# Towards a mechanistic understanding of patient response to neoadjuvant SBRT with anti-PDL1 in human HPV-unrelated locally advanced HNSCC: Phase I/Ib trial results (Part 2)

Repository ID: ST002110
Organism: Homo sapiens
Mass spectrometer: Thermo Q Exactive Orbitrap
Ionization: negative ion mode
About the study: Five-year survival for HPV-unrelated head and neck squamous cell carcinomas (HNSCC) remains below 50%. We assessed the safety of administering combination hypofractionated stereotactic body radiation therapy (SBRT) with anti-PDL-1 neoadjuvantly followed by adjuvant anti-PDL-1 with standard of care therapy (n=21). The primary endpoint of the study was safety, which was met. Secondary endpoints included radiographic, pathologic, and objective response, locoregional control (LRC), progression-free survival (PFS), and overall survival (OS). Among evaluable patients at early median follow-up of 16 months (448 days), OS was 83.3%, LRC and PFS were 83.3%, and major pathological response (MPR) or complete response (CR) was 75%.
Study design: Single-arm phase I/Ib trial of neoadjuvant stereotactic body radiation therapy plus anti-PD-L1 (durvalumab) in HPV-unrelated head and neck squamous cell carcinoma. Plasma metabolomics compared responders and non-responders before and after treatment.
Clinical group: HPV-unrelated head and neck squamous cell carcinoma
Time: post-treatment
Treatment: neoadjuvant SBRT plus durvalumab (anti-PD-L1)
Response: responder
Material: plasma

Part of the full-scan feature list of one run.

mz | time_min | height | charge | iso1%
203.946 | 0.04 | 5.7e3 | - | -
110.974 | 0.04 | 4.9e3 | - | -
204.966 | 0.05 | 4.1e3 | - | -
290.775 | 0.06 | 4.8e3 | - | -
128.009 | 0.06 | 4.5e3 | - | -
91.029 | 0.07 | 1.5e5 | - | -
173.994 | 0.07 | 6.1e3 | - | -
191.931 | 0.07 | 5.3e3 | - | -
88.039 | 0.08 | 4.8e3 | - | -
121.014 | 0.11 | 6.9e3 | - | -
151.025 | 0.12 | 6.9e3 | - | -
143.035 | 0.12 | 5.0e3 | - | -
136.998 | 0.12 | 3.6e3 | - | -
253.827 | 0.13 | 5.5e3 | - | -
126.864 | 0.14 | 4.2e3 | - | -
126.055 | 0.15 | 5.5e3 | - | -
116.042 | 0.15 | 4.0e3 | - | -
177.077 | 0.16 | 4.5e3 | - | -
68.994 | 0.16 | 4.5e3 | - | -
119.946 | 0.17 | 4.6e3 | - | -
140.009 | 0.18 | 6.0e3 | - | -
106.016 | 0.18 | 5.7e3 | - | -
111.038 | 0.18 | 4.2e3 | - | -
201.076 | 0.18 | 3.5e3 | - | -
88.987 | 0.19 | 1.0e5 | - | -
143.035 | 0.19 | 5.8e3 | - | -
165.931 | 0.19 | 4.4e3 | - | -
171.001 | 0.19 | 4.2e3 | - | -
191.930 | 0.19 | 4.2e3 | - | -
95.979 | 0.19 | 4.4e3 | - | -
124.003 | 0.19 | 4.1e3 | - | -
135.038 | 0.19 | 3.6e3 | - | -
177.041 | 0.20 | 6.2e3 | - | -
176.858 | 0.20 | 4.5e3 | - | -
172.940 | 0.20 | 4.0e3 | - | -
150.953 | 0.21 | 4.9e3 | - | -
159.939 | 0.21 | 4.3e3 | - | -
92.963 | 0.21 | 4.3e3 | - | -
209.067 | 0.24 | 4.2e3 | - | -
150.001 | 0.24 | 3.5e3 | - | -
173.056 | 0.25 | 4.9e3 | - | -
203.092 | 0.25 | 4.8e3 | - | -
144.029 | 0.25 | 4.7e3 | - | -
95.979 | 0.25 | 4.5e3 | - | -
217.002 | 0.25 | 3.5e3 | - | -
134.046 | 0.26 | 4.6e3 | - | -
194.853 | 0.27 | 5.3e3 | - | -
185.154 | 0.27 | 3.9e3 | - | -
126.038 | 0.28 | 4.7e3 | - | -
117.019 | 0.29 | 6.2e3 | - | -
203.947 | 0.29 | 5.0e3 | - | -
147.019 | 0.29 | 4.4e3 | - | -
76.002 | 0.29 | 4.4e3 | - | -
177.859 | 0.30 | 6.6e3 | - | -
304.914 | 0.30 | 5.6e3 | - | -
232.973 | 0.30 | 5.5e3 | - | -
227.201 | 0.30 | 5.3e3 | - | -
158.126 | 0.30 | 4.0e3 | - | -
237.871 | 0.30 | 5.3e3 | - | -
245.947 | 0.30 | 4.8e3 | - | -
310.864 | 0.30 | 4.5e3 | - | -
91.029 | 0.31 | 1.3e5 | - | -
131.035 | 0.31 | 1.4e4 | - | -
183.897 | 0.31 | 7.5e3 | - | -
177.967 | 0.31 | 5.8e3 | - | -
159.939 | 0.31 | 5.2e3 | - | -
149.060 | 0.31 | 3.9e3 | - | -
137.023 | 0.32 | 9.3e3 | - | -
191.946 | 0.32 | 6.0e3 | - | -
101.974 | 0.32 | 5.3e3 | - | -
141.066 | 0.32 | 5.1e3 | - | -
196.905 | 0.32 | 5.1e3 | - | -
177.077 | 0.32 | 5.1e3 | - | -
126.935 | 0.32 | 4.8e3 | - | -
88.039 | 0.32 | 4.1e3 | - | -
323.884 | 0.32 | 3.8e3 | - | -
198.808 | 0.33 | 8.5e3 | - | -
174.968 | 0.33 | 7.8e3 | - | -
167.833 | 0.33 | 6.8e3 | - | -
138.889 | 0.33 | 6.0e3 | - | -
167.056 | 0.33 | 5.2e3 | - | -
204.966 | 0.33 | 4.8e3 | - | -
193.854 | 0.33 | 4.6e3 | - | -
117.003 | 0.33 | 4.2e3 | - | -
166.899 | 0.34 | 5.3e3 | - | -
112.026 | 0.34 | 5.2e3 | - | -
124.893 | 0.34 | 4.6e3 | - | -
163.025 | 0.34 | 4.4e3 | - | -
311.862 | 0.36 | 5.4e3 | - | -
117.019 | 0.37 | 7.4e3 | - | -
121.014 | 0.37 | 5.9e3 | - | -
133.998 | 0.37 | 4.6e3 | - | -
83.995 | 0.37 | 5.8e3 | - | -
217.952 | 0.39 | 6.9e3 | - | -
196.811 | 0.39 | 6.2e3 | - | -
188.948 | 0.39 | 5.7e3 | - | -
161.937 | 0.39 | 4.5e3 | - | -
157.024 | 0.39 | 3.7e3 | - | -
147.019 | 0.40 | 5.0e3 | - | -
140.009 | 0.40 | 4.4e3 | - | -
